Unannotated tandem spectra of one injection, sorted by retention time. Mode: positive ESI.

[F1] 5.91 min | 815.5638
415.2453 (224), 416.2495 (147), 419.2764 (999), 420.2801 (287), 421.2842 (55)

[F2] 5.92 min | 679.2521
337.1035 (544), 338.1061 (95), 365.1349 (999), 366.1387 (239)

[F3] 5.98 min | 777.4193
347.1831 (965), 348.1855 (140), 365.1358 (397), 366.1370 (100), 417.2599 (85), 435.2719 (999), 436.2756 (291), 437.2816 (52)

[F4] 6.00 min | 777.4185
182.0557 (121), 195.0614 (102), 266.1495 (101), 295.1495 (71), 347.1837 (308), 348.1845 (54), 365.1358 (531), 366.1416 (158), 417.2665 (91), 418.2654 (80), 435.2715 (999), 436.2762 (233), 437.2783 (61)

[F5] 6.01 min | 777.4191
165.0526 (41), 182.0547 (145), 195.0634 (79), 266.1468 (73), 295.1535 (93), 307.1513 (41), 347.1841 (147), 365.1365 (655), 366.1387 (125), 367.1417 (58), 417.2644 (89), 418.2649 (80), 435.2726 (999), 436.2740 (238)

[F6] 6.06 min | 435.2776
182.0550 (89), 195.0648 (63), 245.1488 (60), 266.1473 (84), 295.1542 (65), 305.1755 (45), 317.1732 (60), 319.1957 (43), 347.1817 (999), 348.1898 (163), 349.1877 (81), 365.1396 (56), 416.3076 (47), 417.2639 (203), 418.2680 (141), 435.2723 (637)

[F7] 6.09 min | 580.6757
85.1020 (63), 89.0590 (100), 124.0812 (31), 133.0883 (52), 155.1098 (32), 166.0913 (108), 177.1124 (152), 188.1038 (54), 191.1061 (54), 193.1199 (45), 210.1210 (43), 226.1240 (60), 232.1345 (44), 247.2075 (49), 254.1439 (41), 265.1407 (33), 289.1836 (65), 291.2280 (50), 343.2205 (37), 399.2459 (60), 407.2097 (60), 451.1961 (42), 451.2254 (43), 573.3466 (80), 577.3377 (88), 578.3194 (34), 578.3582 (63), 578.6581 (64), 579.0388 (96), 580.6763 (999)

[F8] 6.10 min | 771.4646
89.0596 (37), 129.0682 (15), 133.0855 (61), 156.0772 (14), 177.1053 (24), 230.1194 (14), 243.1141 (19), 291.2297 (40), 355.2348 (15), 365.1315 (13), 383.1714 (15), 395.2785 (13), 417.2589 (38), 419.2365 (17), 439.2717 (14), 451.2278 (18), 452.2399 (17), 463.2477 (14), 639.3691 (17), 647.3484 (19), 699.3772 (15), 728.4063 (18), 729.4182 (13), 743.4230 (14), 760.4929 (22), 760.9886 (29), 768.0153 (13), 768.4609 (16), 768.4991 (27), 768.8837 (16), 768.9878 (308), 769.4893 (303), 769.7217 (14), 771.4605 (999)

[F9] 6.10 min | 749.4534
89.0593 (39), 133.0845 (54), 155.0771 (21), 166.0886 (37), 175.0978 (17), 177.1122 (16), 199.1268 (18), 221.1381 (13), 230.9435 (13), 237.1119 (13), 243.1514 (21), 247.2050 (41), 291.2264 (30), 295.1416 (18), 331.1695 (13), 343.2198 (15), 395.2222 (13), 417.2606 (28), 435.2725 (30), 436.2743 (13), 444.9430 (13), 451.2273 (33), 507.9565 (13), 529.3105 (17), 559.8372 (12), 595.3353 (15), 621.3647 (13), 706.4183 (17), 706.8975 (33), 738.4507 (39), 738.9567 (24), 739.4514 (14), 739.5042 (12), 746.9730 (212), 747.4712 (137), 749.4497 (999)

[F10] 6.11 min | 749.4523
89.0607 (31), 133.0853 (52), 165.0900 (15), 177.1125 (63), 239.1460 (18), 247.2052 (29), 291.2297 (31), 359.2972 (35), 371.1659 (56), 372.1677 (14), 417.2511 (14), 435.2749 (46), 655.3353 (13), 683.4211 (13), 706.8995 (13), 738.4668 (19), 738.9655 (29), 745.4119 (15), 746.4412 (24), 746.9686 (257), 747.4751 (324), 749.4501 (999)

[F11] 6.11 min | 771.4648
89.0596 (41), 133.0867 (24), 146.0978 (16), 175.1080 (19), 177.1145 (22), 199.1266 (18), 249.2122 (21), 253.1452 (20), 268.1487 (18), 273.1346 (17), 287.1488 (26), 291.2343 (28), 301.1465 (17), 331.1689 (32), 337.1099 (34), 353.1850 (23), 394.3369 (28), 399.2858 (65), 419.2347 (20), 451.2411 (20), 463.2515 (19), 640.3900 (17), 683.4079 (21), 727.9279 (26), 728.4169 (33), 728.9183 (26), 743.3960 (17), 760.4001 (20), 760.9673 (18), 767.5176 (18), 768.4767 (27), 768.9831 (212), 769.3618 (22), 769.4800 (134), 769.8934 (18), 771.4623 (999)

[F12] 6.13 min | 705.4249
89.0589 (42), 102.0675 (19), 121.0640 (22), 124.0813 (13), 133.0873 (49), 166.0885 (13), 177.1125 (34), 221.1405 (13), 247.2075 (36), 265.1661 (17), 266.1671 (12), 287.1425 (20), 291.2336 (33), 311.2057 (16), 323.2786 (13), 355.2366 (12), 359.2950 (14), 365.1359 (52), 366.1279 (15), 405.2345 (12), 407.2019 (22), 419.2262 (17), 495.2548 (17), 694.4294 (29), 694.9376 (33), 695.4357 (14), 702.9446 (296), 703.4458 (171), 705.4232 (999)

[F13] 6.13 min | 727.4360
87.0407 (14), 89.0610 (41), 102.0696 (16), 133.0877 (35), 147.0759 (20), 155.0677 (13), 177.1111 (20), 232.1371 (12), 243.1209 (19), 247.2102 (32), 317.2477 (14), 337.1083 (30), 349.1975 (14), 353.1947 (17), 407.2060 (22), 417.2047 (13), 417.2679 (54), 419.2256 (26), 451.2202 (22), 452.2233 (12), 507.2814 (13), 508.2784 (16), 523.2715 (12), 551.3208 (13), 570.5874 (15), 593.3716 (15), 595.3259 (20), 656.4012 (14), 664.8967 (16), 684.3876 (12), 684.8738 (12), 716.4520 (29), 724.1064 (12), 724.9587 (275), 725.4635 (165), 727.4377 (999)

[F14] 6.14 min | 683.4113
80.0565 (16), 89.0595 (34), 124.0802 (12), 133.0851 (41), 144.0755 (29), 177.1087 (24), 199.1225 (16), 221.1441 (28), 243.1488 (20), 247.2027 (13), 248.2122 (11), 287.1412 (18), 287.1856 (11), 289.2637 (11), 293.1635 (12), 322.1981 (11), 336.2643 (11), 338.1067 (22), 353.2227 (14), 365.1369 (42), 366.1455 (23), 385.1740 (14), 495.2648 (12), 507.2711 (15), 540.3528 (11), 595.3386 (15), 639.3635 (15), 672.4193 (13), 680.4080 (13), 680.9356 (200), 681.4319 (134), 681.5731 (10), 683.4101 (999)

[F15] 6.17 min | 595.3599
85.1017 (27), 89.0609 (70), 123.0435 (13), 133.0853 (47), 144.0794 (20), 147.0823 (17), 167.0896 (13), 177.1114 (30), 184.1062 (12), 219.2688 (12), 221.1441 (12), 257.1321 (12), 277.1613 (15), 291.2305 (12), 315.2049 (12), 333.2161 (19), 363.1829 (19), 407.2024 (16), 452.2287 (15), 489.2615 (29), 507.2653 (13), 569.3097 (17), 584.3574 (31), 592.3416 (30), 592.7047 (13), 592.8264 (19), 592.8798 (86), 593.2740 (12), 593.3785 (39), 595.3599 (999)

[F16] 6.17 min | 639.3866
81.0712 (19), 85.1008 (25), 87.0416 (15), 89.0582 (45), 128.9602 (16), 133.0878 (28), 135.0860 (16), 159.1187 (17), 170.0939 (16), 171.0588 (21), 177.1125 (58), 188.0995 (15), 206.1172 (16), 209.1260 (15), 210.1172 (29), 232.1329 (27), 247.2052 (24), 254.1468 (18), 325.1952 (15), 331.1689 (21), 342.7067 (18), 365.1303 (40), 375.2014 (19), 407.2099 (20), 507.6095 (19), 565.3488 (16), 623.6818 (19), 628.3864 (29), 628.4312 (16), 629.3773 (21), 636.3787 (19), 636.7479 (15), 636.9081 (123), 637.1091 (18), 637.4075 (112), 639.3846 (999)

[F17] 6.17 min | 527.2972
80.9473 (64), 87.0459 (57), 89.0609 (145), 110.1046 (67), 121.0632 (179), 133.0880 (83), 137.0937 (48), 142.9410 (85), 147.0849 (50), 155.0964 (66), 161.0933 (53), 161.1280 (58), 164.1066 (46), 165.0917 (119), 175.1484 (58), 177.1118 (46), 199.1030 (80), 205.0727 (76), 207.0552 (55), 209.1126 (50), 221.1484 (67), 232.1250 (58), 321.6883 (57), 337.1075 (57), 341.3093 (78), 365.1372 (57), 377.7100 (48), 387.2314 (48), 425.3409 (50), 507.3026 (51), 507.3319 (48), 513.9377 (48), 518.3438 (57), 518.8358 (51), 525.3300 (76), 527.2982 (999)

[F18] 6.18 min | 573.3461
89.0621 (27), 121.0621 (34), 127.1465 (16), 131.0798 (20), 133.0848 (57), 148.0826 (17), 177.1121 (35), 188.1030 (26), 208.1422 (24), 217.1593 (16), 221.1393 (52), 238.1038 (16), 247.2052 (28), 261.1006 (29), 291.2344 (36), 337.1035 (18), 419.2271 (15), 430.2581 (17), 538.3386 (17), 553.3192 (17), 562.3605 (46), 562.8529 (39), 563.3429 (19), 569.3145 (23), 570.2138 (17), 570.8301 (27), 570.8744 (45), 571.3710 (53), 573.3455 (999)

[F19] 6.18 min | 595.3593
80.0555 (26), 87.0431 (42), 102.0679 (39), 121.0650 (40), 133.0846 (92), 147.1183 (24), 155.0963 (23), 175.0969 (23), 199.1276 (38), 206.9029 (24), 209.1158 (26), 221.1401 (50), 227.1256 (29), 233.1307 (23), 243.1578 (27), 248.2062 (26), 267.1446 (23), 288.9342 (24), 298.1609 (21), 320.1688 (22), 357.2538 (24), 377.7430 (22), 419.2275 (26), 463.2538 (21), 558.2831 (24), 571.0044 (22), 585.3706 (24), 592.7447 (21), 592.8763 (107), 593.3801 (111), 595.3607 (999)

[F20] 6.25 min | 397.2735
149.0235 (29), 155.0709 (54), 163.1449 (21), 169.1030 (25), 171.0314 (16), 193.1250 (19), 215.0845 (22), 221.1927 (23), 235.1630 (16), 259.2480 (15), 271.1082 (21), 297.2372 (14), 299.2654 (22), 317.2472 (28), 318.2712 (27), 318.7218 (24), 319.2670 (60), 323.2209 (15), 331.2631 (22), 337.0840 (16), 337.2184 (18), 353.1970 (24), 355.1908 (37), 372.1991 (22), 394.7483 (45), 395.1554 (15), 395.2608 (102), 395.3356 (18), 397.2782 (999)

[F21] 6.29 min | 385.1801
97.0888 (37), 133.0670 (29), 164.9284 (32), 181.9555 (28), 197.0315 (40), 198.9863 (27), 241.1545 (27), 241.1978 (37), 277.1151 (32), 312.1909 (27), 315.0043 (28), 343.2385 (50), 360.2226 (24), 367.3240 (33), 383.2227 (25), 385.1790 (999)

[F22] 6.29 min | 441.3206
80.9483 (33), 81.0734 (33), 89.0608 (69), 95.0832 (36), 110.1059 (28), 115.0350 (36), 124.9358 (51), 130.0803 (39), 139.0354 (32), 149.1301 (39), 163.1474 (37), 167.0290 (32), 171.1129 (58), 174.1435 (37), 175.1571 (49), 185.1265 (26), 188.1065 (44), 191.1038 (29), 191.1878 (47), 203.1751 (36), 288.0869 (36), 294.0859 (32), 295.2256 (37), 296.1835 (30), 314.0305 (28), 318.2090 (30), 321.2060 (26), 341.2045 (26), 341.2375 (28), 345.2759 (30), 351.1454 (29), 385.1862 (47), 423.3752 (51), 438.4725 (36), 439.3859 (54), 441.3195 (999)

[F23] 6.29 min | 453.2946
89.0594 (84), 109.0910 (33), 133.1021 (34), 137.0475 (35), 144.0736 (33), 147.1186 (33), 151.0943 (45), 153.0385 (35), 155.0626 (40), 187.0880 (33), 190.1685 (37), 191.1766 (35), 195.1724 (31), 199.1549 (44), 201.1599 (34), 227.0616 (81), 229.0523 (33), 244.1565 (37), 275.1996 (37), 303.2337 (62), 327.2320 (45), 334.9086 (47), 342.2101 (40), 352.1200 (44), 360.2161 (34), 375.1941 (40), 385.1879 (121), 398.4423 (33), 399.3045 (34), 407.3258 (43), 437.3485 (79), 442.2918 (37), 450.7602 (34), 451.2339 (41), 451.2924 (79), 453.2935 (999)

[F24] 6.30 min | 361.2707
89.0622 (22), 95.0813 (15), 115.0370 (16), 121.0620 (11), 159.0627 (16), 163.0734 (116), 164.0731 (16), 165.0761 (12), 173.0896 (22), 180.1561 (19), 185.1112 (11), 211.1262 (26), 223.1290 (12), 226.9489 (19), 232.0718 (11), 241.2269 (25), 247.2327 (14), 263.1675 (21), 265.2048 (11), 265.2482 (31), 288.2029 (16), 301.1432 (17), 303.2271 (23), 313.2299 (23), 317.1653 (13), 321.1844 (15), 341.2082 (12), 343.2914 (14), 346.2412 (11), 355.9451 (15), 359.1944 (21), 359.2524 (58), 359.3384 (16), 361.2708 (999)

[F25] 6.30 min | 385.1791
119.0819 (35), 121.1002 (22), 134.1094 (24), 203.1687 (23), 208.0784 (24), 265.1832 (31), 282.2813 (20), 314.8651 (31), 339.1974 (28), 343.2410 (34), 358.7749 (35), 362.2270 (21), 368.3811 (21), 380.6646 (21), 381.9276 (21), 385.1768 (999)

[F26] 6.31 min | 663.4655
89.0613 (33), 110.9429 (27), 118.0424 (23), 131.0210 (20), 133.0868 (21), 165.0612 (25), 184.0723 (187), 185.0732 (38), 189.1417 (27), 197.1285 (22), 205.1951 (38), 247.2557 (26), 265.1734 (22), 309.0472 (24), 333.2308 (22), 337.0739 (35), 337.1059 (143), 338.0801 (34), 339.1914 (23), 341.2031 (22), 361.2777 (38), 365.1331 (30), 366.1471 (27), 428.1854 (20), 455.1902 (25), 498.3521 (21), 503.3561 (21), 525.2963 (32), 549.3415 (27), 565.2535 (30), 660.5138 (30), 661.2707 (24), 661.3353 (28), 661.4481 (296), 661.9021 (47), 663.4658 (999)

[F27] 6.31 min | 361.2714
77.0046 (32), 90.9791 (49), 93.0680 (32), 95.0863 (20), 109.0200 (22), 111.1141 (31), 123.1139 (30), 125.0640 (28), 133.0861 (36), 145.1001 (30), 151.0468 (20), 158.9631 (49), 163.0787 (186), 164.0708 (34), 203.1829 (36), 215.0159 (18), 217.0374 (36), 225.0150 (32), 226.9500 (22), 228.9785 (29), 241.1184 (33), 243.2168 (26), 245.2327 (30), 291.0910 (29), 315.2504 (37), 319.2270 (24), 341.2679 (27), 357.2495 (28), 358.3981 (29), 359.2511 (69), 361.2707 (999)

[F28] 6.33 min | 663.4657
87.0439 (13), 170.1185 (7), 184.0721 (22), 207.0975 (8), 211.1139 (8), 227.1329 (9), 248.9258 (10), 261.2289 (15), 323.1993 (14), 323.2573 (141), 323.7280 (8), 324.2600 (26), 329.1841 (8), 337.1059 (22), 338.1117 (12), 345.2327 (19), 346.2460 (14), 347.2128 (8), 353.0916 (9), 361.2729 (31), 362.2749 (9), 365.1378 (64), 366.1077 (11), 366.1441 (11), 377.2003 (8), 476.6546 (8), 546.3370 (8), 556.3386 (8), 610.7310 (8), 629.8942 (16), 659.3890 (9), 660.4296 (15), 661.4006 (16), 661.4520 (166), 661.8258 (10), 663.4662 (999)

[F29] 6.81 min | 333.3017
81.0616 (51), 85.1021 (178), 89.0618 (580), 90.0591 (55), 91.0530 (57), 121.1033 (63), 123.1194 (104), 128.1528 (43), 133.0860 (160), 149.0589 (342), 149.1339 (53), 151.0637 (47), 151.0944 (999), 153.0885 (55), 183.2103 (90), 184.2167 (113), 203.0204 (45), 219.1248 (45), 225.1362 (53), 252.0939 (53), 272.2461 (66), 275.2413 (107), 276.9944 (45), 297.0576 (43), 331.1402 (98), 331.2042 (84)

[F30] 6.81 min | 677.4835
120.1072 (12), 127.1502 (25), 148.0020 (12), 205.1242 (15), 217.1420 (13), 230.9907 (14), 271.1479 (11), 291.1974 (18), 321.2343 (38), 323.1944 (35), 325.2035 (14), 327.1096 (15), 329.1726 (29), 337.1067 (144), 339.0496 (14), 355.2857 (22), 365.1356 (124), 366.1313 (22), 390.2870 (13), 399.2577 (15), 435.2350 (15), 463.2491 (13), 497.2905 (16), 518.4528 (28), 519.3230 (12), 587.2977 (12), 587.5660 (18), 619.4359 (21), 638.7386 (12), 659.4662 (17), 674.9368 (12), 675.4142 (42), 675.4670 (66), 675.5264 (18), 675.9630 (12), 677.4815 (999)

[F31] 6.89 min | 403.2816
80.9492 (10), 83.0110 (9), 166.1552 (10), 169.1221 (8), 170.0483 (10), 175.1147 (14), 216.0985 (14), 232.1510 (11), 233.1905 (9), 241.2468 (9), 243.0476 (14), 262.2472 (10), 274.0580 (9), 285.2644 (10), 336.8568 (9), 337.1011 (22), 337.1449 (8), 338.0950 (9), 341.2455 (12), 342.0103 (10), 343.2400 (7), 343.2650 (16), 353.1659 (10), 359.2900 (9), 389.8824 (7), 399.8640 (7), 400.2453 (12), 400.3058 (39), 401.2357 (33), 401.2662 (29), 401.3146 (104), 403.2820 (999)

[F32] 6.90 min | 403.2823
78.9798 (10), 81.0722 (14), 83.0096 (14), 107.0826 (24), 143.0682 (13), 161.1315 (18), 163.1109 (10), 203.1506 (13), 211.2044 (9), 215.0213 (12), 247.2377 (11), 251.2004 (12), 285.2536 (11), 291.1953 (12), 325.2828 (10), 337.1031 (22), 341.2566 (16), 344.2631 (15), 365.3175 (15), 396.0895 (25), 399.6975 (10), 400.2960 (18), 401.2658 (192), 401.3097 (211), 401.7635 (12), 403.2794 (999)

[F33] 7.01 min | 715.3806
337.1046 (999), 338.1089 (165), 339.1039 (43), 401.2639 (135)

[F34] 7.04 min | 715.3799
337.1046 (999), 338.1077 (194), 401.2641 (107)

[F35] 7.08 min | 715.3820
337.1049 (999), 338.1076 (258), 401.2661 (169), 402.2665 (55)

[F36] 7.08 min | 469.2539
401.2694 (999), 402.2726 (427), 466.5314 (87), 467.2792 (82), 467.3118 (74), 467.5341 (50)

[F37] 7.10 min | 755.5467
324.0838 (71), 377.2690 (424), 378.2626 (71), 379.2726 (56), 401.2639 (999), 402.2673 (308)

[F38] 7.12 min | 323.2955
79.0494 (76), 81.0649 (79), 87.0459 (146), 95.0849 (146), 100.0250 (79), 109.1000 (73), 119.0834 (83), 121.0966 (126), 123.0665 (89), 135.1161 (73), 151.1449 (93), 157.1622 (53), 163.1430 (103), 164.1548 (73), 167.1761 (69), 179.1387 (76), 211.1481 (83), 287.2774 (112), 305.2825 (53), 316.6680 (60), 321.3253 (66), 323.2918 (999)

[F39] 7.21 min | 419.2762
81.0668 (27), 136.0771 (52), 154.0825 (42), 220.9915 (39), 221.0499 (27), 221.1510 (35), 231.1358 (42), 247.0479 (24), 260.2364 (22), 318.2755 (30), 350.2518 (27), 354.7055 (32), 355.2155 (24), 359.2557 (35), 364.3444 (50), 416.2371 (30), 416.3570 (22), 417.2949 (265), 417.3535 (40), 419.2771 (999)

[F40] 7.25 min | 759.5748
377.2677 (41), 379.2827 (272), 380.2889 (81), 403.2817 (999), 404.2887 (240)

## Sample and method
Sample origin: Homo sapiens
Mass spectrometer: maXis
Study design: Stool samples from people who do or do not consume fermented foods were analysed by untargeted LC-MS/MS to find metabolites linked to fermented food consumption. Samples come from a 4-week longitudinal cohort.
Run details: material: feces
Dataset: Danone fermentation study
